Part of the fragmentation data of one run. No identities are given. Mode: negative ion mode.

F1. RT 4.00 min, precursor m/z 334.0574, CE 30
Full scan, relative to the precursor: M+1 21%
mz,intensity
260.021,100
218.005,6

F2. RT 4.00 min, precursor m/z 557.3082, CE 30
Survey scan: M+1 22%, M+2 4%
mz,intensity
557.307,100
377.240,33
527.313,26
513.305,12
241.017,2

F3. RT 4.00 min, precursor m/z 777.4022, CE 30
mz,intensity
777.375,100
777.437,71
777.410,53

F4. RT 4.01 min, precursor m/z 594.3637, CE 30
mz,intensity
594.372,100
145.050,92
535.293,39
113.024,25
124.003,19
534.306,16
151.015,13
535.317,8
107.024,7

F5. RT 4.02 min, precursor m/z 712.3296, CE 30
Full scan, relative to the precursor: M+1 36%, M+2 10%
mz,intensity
712.336,100
668.314,2
710.067,1
151.016,1

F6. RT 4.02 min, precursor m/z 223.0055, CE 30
mz,intensity
59.014,100
100.975,60
64.019,16

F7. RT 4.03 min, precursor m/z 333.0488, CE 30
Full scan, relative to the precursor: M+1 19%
mz,intensity
333.050,100
241.005,26
272.959,10
96.959,10
314.976,7
150.961,5
113.029,5
296.954,5
180.980,4
270.878,4

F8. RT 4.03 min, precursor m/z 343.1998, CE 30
mz,intensity
59.014,100
201.023,100
283.257,56
157.040,30
200.142,25
94.025,17
201.037,12
130.096,10
115.086,9

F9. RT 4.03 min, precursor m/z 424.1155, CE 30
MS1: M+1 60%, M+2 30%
mz,intensity
275.104,100
309.099,71
309.086,23
146.084,21
424.111,17
217.117,12
102.007,11
243.141,9

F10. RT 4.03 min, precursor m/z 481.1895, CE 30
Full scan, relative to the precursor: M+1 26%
mz,intensity
267.138,100
248.977,87
267.099,40
248.991,39
223.113,27

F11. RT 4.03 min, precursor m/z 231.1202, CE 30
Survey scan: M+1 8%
mz,intensity
61.989,100
151.047,3

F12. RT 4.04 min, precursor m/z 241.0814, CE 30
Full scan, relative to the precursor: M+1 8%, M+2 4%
mz,intensity
114.970,100
59.016,38
61.988,20

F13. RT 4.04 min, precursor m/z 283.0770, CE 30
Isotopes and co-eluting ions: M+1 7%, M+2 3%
mz,intensity
61.989,100

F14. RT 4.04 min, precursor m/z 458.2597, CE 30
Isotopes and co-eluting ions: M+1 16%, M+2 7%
mz,intensity
428.258,100
414.243,81
370.222,55
428.235,35
255.160,27
380.188,22

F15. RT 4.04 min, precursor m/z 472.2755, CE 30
mz,intensity
428.256,100
428.238,67

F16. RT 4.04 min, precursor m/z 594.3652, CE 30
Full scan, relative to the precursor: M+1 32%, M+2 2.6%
mz,intensity
594.364,100
426.269,54
411.271,30
550.361,19
550.246,11
353.188,7
313.197,6
411.229,5
384.218,5
124.006,4

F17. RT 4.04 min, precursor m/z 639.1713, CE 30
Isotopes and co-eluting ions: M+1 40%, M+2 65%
mz,intensity
492.178,100
551.198,53
580.176,45
536.174,43
551.165,18
580.151,14
579.157,9

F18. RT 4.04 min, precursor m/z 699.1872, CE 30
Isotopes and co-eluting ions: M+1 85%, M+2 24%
mz,intensity
492.163,100
551.176,91
580.164,87
579.153,56
492.184,46
551.207,36
519.134,23
535.171,18
519.181,18
579.135,12

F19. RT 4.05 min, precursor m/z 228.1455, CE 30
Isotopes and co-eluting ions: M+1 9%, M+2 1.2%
mz,intensity
59.014,100

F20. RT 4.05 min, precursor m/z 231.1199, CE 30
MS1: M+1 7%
mz,intensity
61.989,100
60.990,2
59.016,2

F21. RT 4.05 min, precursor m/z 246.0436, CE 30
mz,intensity
43.001,100
94.026,37

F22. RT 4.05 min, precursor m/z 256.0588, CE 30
mz,intensity
83.016,100

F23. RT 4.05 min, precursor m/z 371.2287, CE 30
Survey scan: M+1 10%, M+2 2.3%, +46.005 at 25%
mz,intensity
327.231,100
371.230,71
116.073,60
256.196,44
59.021,28

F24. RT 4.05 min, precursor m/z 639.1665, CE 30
mz,intensity
492.179,100
551.209,21
519.161,7

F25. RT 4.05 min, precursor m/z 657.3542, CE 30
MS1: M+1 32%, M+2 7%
mz,intensity
61.988,100
594.365,62
426.267,8
657.346,5

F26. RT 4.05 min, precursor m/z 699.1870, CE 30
mz,intensity
519.160,100
535.135,90
492.188,76
579.144,70
551.193,57
580.133,47
579.160,47
579.181,35
580.171,12

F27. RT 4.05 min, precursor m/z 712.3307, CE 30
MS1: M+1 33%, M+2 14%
mz,intensity
712.334,100
668.315,10

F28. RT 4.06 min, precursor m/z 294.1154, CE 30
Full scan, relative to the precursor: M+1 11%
mz,intensity
61.988,100

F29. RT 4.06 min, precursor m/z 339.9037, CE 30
mz,intensity
248.982,100

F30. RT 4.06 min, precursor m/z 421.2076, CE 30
mz,intensity
259.145,100
377.188,50
228.101,39
73.040,33
359.205,29
377.163,20
173.090,14
220.109,8
61.988,4
59.013,4

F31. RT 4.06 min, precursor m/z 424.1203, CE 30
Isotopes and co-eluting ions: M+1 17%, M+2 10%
mz,intensity
309.092,100
275.108,92
128.014,16
176.034,11
146.080,10
309.115,5
203.050,4

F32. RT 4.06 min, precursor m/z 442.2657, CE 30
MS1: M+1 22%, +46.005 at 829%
mz,intensity
442.272,100
144.078,27
398.289,27

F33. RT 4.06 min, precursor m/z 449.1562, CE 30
mz,intensity
217.050,100
247.065,47
61.989,12

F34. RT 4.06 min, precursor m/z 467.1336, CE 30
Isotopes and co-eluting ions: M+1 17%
mz,intensity
168.063,100
138.054,36

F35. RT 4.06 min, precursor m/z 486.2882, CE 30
mz,intensity
265.145,100
442.252,71
265.169,40
468.294,13

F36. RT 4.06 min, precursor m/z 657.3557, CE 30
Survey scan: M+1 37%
mz,intensity
61.989,100
594.351,32
594.372,26
411.261,4
657.355,3

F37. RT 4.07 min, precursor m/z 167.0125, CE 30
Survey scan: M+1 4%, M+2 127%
mz,intensity
80.965,100

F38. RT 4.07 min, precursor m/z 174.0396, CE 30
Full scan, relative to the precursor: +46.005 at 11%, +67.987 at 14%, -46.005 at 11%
mz,intensity
87.009,100

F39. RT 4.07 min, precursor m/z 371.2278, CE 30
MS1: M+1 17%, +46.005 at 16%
mz,intensity
116.072,100
256.199,74
59.012,29

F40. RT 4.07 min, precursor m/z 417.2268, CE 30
mz,intensity
343.201,100
59.014,78
61.990,64

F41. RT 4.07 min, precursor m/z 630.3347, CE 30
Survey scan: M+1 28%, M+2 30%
mz,intensity
594.362,100
426.277,5
558.337,4

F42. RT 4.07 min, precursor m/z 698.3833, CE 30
mz,intensity
501.330,100

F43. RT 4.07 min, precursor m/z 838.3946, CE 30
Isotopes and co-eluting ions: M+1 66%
mz,intensity
838.394,100
794.369,31

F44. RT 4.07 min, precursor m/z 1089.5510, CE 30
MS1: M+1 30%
mz,intensity
1089.546,100
61.989,10

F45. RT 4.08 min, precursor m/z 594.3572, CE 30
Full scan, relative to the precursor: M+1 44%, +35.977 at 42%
mz,intensity
594.359,100
426.271,21
411.274,18
369.248,5
550.373,4
354.239,4
182.077,4
393.247,3
440.288,3
310.172,3

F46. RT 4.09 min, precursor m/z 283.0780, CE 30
mz,intensity
61.989,100

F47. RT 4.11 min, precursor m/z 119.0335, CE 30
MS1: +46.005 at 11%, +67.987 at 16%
mz,intensity
59.015,100

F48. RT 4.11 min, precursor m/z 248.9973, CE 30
mz,intensity
248.979,100

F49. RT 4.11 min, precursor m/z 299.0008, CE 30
mz,intensity
223.019,100
59.014,97
217.002,76
173.012,58
156.989,42
198.999,36
172.962,34
61.988,26
254.918,16
172.968,14

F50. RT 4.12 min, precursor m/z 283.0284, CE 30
mz,intensity
61.989,100

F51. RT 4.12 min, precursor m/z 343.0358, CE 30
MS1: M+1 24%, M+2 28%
mz,intensity
201.025,100
59.014,46
157.033,18
283.256,4
283.126,4
254.900,4
283.272,3
216.965,2

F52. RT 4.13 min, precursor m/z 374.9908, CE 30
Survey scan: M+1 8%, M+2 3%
mz,intensity
217.003,100
59.013,21
173.014,13

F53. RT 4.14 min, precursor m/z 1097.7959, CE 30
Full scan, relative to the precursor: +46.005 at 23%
mz,intensity
1097.801,100
1097.927,6
1097.961,4

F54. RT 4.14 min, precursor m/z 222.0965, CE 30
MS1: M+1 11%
mz,intensity
59.012,100

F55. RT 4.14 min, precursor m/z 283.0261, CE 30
mz,intensity
61.989,100
59.015,6
157.031,3

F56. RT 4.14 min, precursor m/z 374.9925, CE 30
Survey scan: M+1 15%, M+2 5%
mz,intensity
217.007,100
59.013,16
173.011,12
232.935,6
274.938,5
156.986,4
338.976,4
61.988,2
296.965,2

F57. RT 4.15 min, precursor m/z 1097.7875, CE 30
mz,intensity
1097.802,100
1097.760,16
1097.847,3

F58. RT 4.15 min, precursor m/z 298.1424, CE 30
mz,intensity
280.121,100
141.064,71
167.046,46
154.016,44
143.117,42
130.088,41
61.996,28

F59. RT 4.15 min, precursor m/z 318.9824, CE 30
mz,intensity
176.970,100
216.951,81
217.001,68
161.012,64
59.014,50
158.961,47
258.960,40
282.985,24
257.003,17
117.016,15

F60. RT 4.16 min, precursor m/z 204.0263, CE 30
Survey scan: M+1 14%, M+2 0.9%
mz,intensity
59.015,100
61.990,29
45.993,25
60.016,25

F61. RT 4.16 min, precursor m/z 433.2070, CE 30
mz,intensity
433.203,100
217.138,71
414.823,59
396.934,19
59.015,7

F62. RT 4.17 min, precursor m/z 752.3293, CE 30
mz,intensity
722.331,100

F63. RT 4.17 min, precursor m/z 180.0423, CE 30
mz,intensity
79.957,100
138.022,88

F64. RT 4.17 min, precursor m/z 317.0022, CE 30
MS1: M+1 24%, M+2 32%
mz,intensity
159.014,100
217.003,88
59.015,68
298.991,33
214.963,31
116.929,28
217.022,19
142.919,15
173.005,11
71.018,11

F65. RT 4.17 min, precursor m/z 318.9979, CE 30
mz,intensity
258.964,100
161.009,87
176.968,66
143.001,59
59.014,29

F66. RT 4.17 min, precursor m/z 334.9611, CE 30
mz,intensity
274.937,100
95.896,89
96.080,39
96.908,30
96.068,30
94.053,29
97.090,20
94.964,20

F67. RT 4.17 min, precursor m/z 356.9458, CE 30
mz,intensity
256.980,100

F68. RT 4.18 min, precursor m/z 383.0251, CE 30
mz,intensity
159.013,100
301.026,46
241.003,27
256.992,21
201.021,19
59.015,8
300.971,8

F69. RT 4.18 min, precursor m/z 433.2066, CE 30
mz,intensity
433.208,100
261.126,62
202.027,41
389.168,38
217.135,28
372.982,25
414.961,13
372.959,12
59.016,10

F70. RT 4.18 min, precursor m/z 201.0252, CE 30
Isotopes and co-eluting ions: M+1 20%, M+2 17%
mz,intensity
59.014,100

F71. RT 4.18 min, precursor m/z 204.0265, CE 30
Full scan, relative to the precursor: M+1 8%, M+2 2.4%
mz,intensity
59.014,100
60.019,61
61.987,44
61.019,7

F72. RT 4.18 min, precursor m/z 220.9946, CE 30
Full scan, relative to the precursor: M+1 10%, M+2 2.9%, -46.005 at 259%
mz,intensity
59.014,100
73.042,22
147.045,14

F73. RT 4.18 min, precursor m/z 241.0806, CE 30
mz,intensity
158.960,100
114.969,85
159.015,80
99.944,79
59.014,79

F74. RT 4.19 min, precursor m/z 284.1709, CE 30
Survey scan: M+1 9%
mz,intensity
61.991,100
183.109,29
62.984,22
45.994,14
59.014,14

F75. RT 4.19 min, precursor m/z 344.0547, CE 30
mz,intensity
225.131,100
59.015,82
183.113,78
202.026,76
207.120,26
201.019,25
201.026,25
157.038,22
41.016,14
158.037,11

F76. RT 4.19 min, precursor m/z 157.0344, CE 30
mz,intensity
59.014,100

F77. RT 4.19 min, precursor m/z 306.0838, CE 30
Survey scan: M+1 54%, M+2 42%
mz,intensity
306.076,100

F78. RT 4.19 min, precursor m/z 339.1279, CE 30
mz,intensity
186.071,100
59.015,70
123.051,61

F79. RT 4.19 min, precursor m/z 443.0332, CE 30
mz,intensity
59.011,100
217.005,43

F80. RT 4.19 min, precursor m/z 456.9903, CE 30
mz,intensity
217.001,100
375.006,11

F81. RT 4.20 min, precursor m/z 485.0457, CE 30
mz,intensity
201.025,100
343.040,29
59.014,24

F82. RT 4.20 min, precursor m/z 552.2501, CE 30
mz,intensity
478.225,100
508.219,50
508.249,17

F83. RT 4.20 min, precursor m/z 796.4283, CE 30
mz,intensity
752.410,100
510.293,21

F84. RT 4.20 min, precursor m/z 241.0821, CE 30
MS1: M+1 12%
mz,intensity
114.972,100
71.016,70
158.966,26
59.014,16

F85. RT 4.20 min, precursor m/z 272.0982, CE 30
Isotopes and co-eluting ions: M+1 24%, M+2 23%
mz,intensity
130.088,100
59.013,18
55.923,13

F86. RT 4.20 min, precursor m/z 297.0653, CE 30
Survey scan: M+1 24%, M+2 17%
mz,intensity
125.024,100
112.039,76
190.011,74
66.001,73

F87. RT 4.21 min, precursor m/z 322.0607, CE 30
mz,intensity
59.012,100
164.067,83
147.040,79

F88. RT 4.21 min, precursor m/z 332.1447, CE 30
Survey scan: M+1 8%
mz,intensity
130.095,100
125.035,41
61.990,22
110.030,19
135.021,11

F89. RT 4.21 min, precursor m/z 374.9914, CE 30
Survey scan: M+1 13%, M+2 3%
mz,intensity
217.002,100
173.010,18
59.013,13
156.982,6
174.991,5
286.911,4

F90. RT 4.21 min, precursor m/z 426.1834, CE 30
mz,intensity
290.099,100
141.022,40
307.131,29
201.021,24
306.135,18
265.105,16
59.014,13
339.146,12
307.124,12
306.153,12

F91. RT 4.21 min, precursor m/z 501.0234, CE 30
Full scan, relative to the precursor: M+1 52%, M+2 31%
mz,intensity
217.003,100
359.017,97
201.023,49
482.884,20
412.948,18
358.984,6

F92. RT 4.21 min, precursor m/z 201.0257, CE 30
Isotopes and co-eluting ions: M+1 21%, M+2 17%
mz,intensity
59.014,100

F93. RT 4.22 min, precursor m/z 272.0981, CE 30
mz,intensity
130.089,100
154.000,23
59.013,15
59.019,8

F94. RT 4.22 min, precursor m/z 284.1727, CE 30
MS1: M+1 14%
mz,intensity
61.989,100
59.015,46
158.032,45
202.024,32
84.044,31
111.036,23
183.112,12
225.135,10

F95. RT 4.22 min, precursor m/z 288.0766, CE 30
mz,intensity
130.089,100
59.013,38

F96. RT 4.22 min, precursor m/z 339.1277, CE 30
mz,intensity
94.027,100
312.124,61
101.024,17

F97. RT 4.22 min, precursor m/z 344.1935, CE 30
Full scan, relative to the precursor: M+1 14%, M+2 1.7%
mz,intensity
225.138,100
59.014,40
183.113,16
201.021,13
202.024,9
257.157,7
207.127,6
94.030,6
284.173,5
208.111,4

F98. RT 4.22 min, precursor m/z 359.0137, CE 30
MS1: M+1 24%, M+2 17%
mz,intensity
217.003,100
59.014,43
201.024,18
173.015,15
156.983,7
157.031,4

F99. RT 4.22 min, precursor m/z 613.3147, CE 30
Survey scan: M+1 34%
mz,intensity
613.322,100
569.293,23
265.151,13

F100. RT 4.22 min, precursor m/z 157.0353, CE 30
mz,intensity
59.015,100

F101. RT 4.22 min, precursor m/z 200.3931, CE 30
mz,intensity
61.988,100

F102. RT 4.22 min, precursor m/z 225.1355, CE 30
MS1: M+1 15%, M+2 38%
mz,intensity
59.016,100

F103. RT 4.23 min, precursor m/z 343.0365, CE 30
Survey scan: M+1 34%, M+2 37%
mz,intensity
201.025,100
59.015,77
157.034,37

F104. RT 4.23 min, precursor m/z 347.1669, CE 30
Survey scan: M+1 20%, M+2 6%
mz,intensity
248.981,100
61.990,92
248.968,62
59.015,11

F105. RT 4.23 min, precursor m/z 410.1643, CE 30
mz,intensity
61.989,100

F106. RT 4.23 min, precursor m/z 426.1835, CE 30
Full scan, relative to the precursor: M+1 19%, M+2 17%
mz,intensity
306.141,100
339.150,66
390.009,42
274.110,35
61.989,28
59.013,22

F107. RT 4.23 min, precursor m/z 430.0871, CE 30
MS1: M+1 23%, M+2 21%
mz,intensity
130.089,100
272.097,98
288.085,58
288.066,32

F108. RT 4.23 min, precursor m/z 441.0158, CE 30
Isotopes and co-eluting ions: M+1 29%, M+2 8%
mz,intensity
217.003,100
201.030,11

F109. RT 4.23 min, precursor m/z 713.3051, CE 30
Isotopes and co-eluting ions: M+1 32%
mz,intensity
713.304,100
485.268,34
151.013,8
152.995,2

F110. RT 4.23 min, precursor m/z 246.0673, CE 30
mz,intensity
142.974,100
125.987,70

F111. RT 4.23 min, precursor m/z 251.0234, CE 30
mz,intensity
61.990,100
59.011,8

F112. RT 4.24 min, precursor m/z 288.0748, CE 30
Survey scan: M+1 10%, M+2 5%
mz,intensity
130.089,100
169.973,21
154.060,20

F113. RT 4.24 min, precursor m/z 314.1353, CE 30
mz,intensity
61.989,100

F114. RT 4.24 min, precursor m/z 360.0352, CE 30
mz,intensity
217.005,100
173.010,50
218.001,25
202.026,24
59.016,23
218.008,22
218.021,22
60.018,12
130.087,9

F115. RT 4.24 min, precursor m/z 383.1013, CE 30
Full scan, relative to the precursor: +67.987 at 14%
mz,intensity
61.989,100

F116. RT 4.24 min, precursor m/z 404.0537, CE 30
mz,intensity
284.166,100
225.137,74

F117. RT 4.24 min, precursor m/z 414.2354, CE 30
mz,intensity
272.098,100
130.090,40

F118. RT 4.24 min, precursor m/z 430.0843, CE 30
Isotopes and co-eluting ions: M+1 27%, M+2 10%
mz,intensity
288.075,100
272.102,21
130.085,10

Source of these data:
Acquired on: ABI Sciex 6600 TripleTOF
Study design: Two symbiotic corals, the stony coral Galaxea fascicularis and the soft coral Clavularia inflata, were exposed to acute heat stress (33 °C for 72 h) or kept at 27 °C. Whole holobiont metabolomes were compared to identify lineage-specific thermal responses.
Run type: pooled QC
Method: HILIC, negative mode
This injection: sample source: holobiont; material: Holobiont; chromatography: HILIC; ACQUITY UPLC BEH Amide (100 x 2.1mm,1.7um)
Data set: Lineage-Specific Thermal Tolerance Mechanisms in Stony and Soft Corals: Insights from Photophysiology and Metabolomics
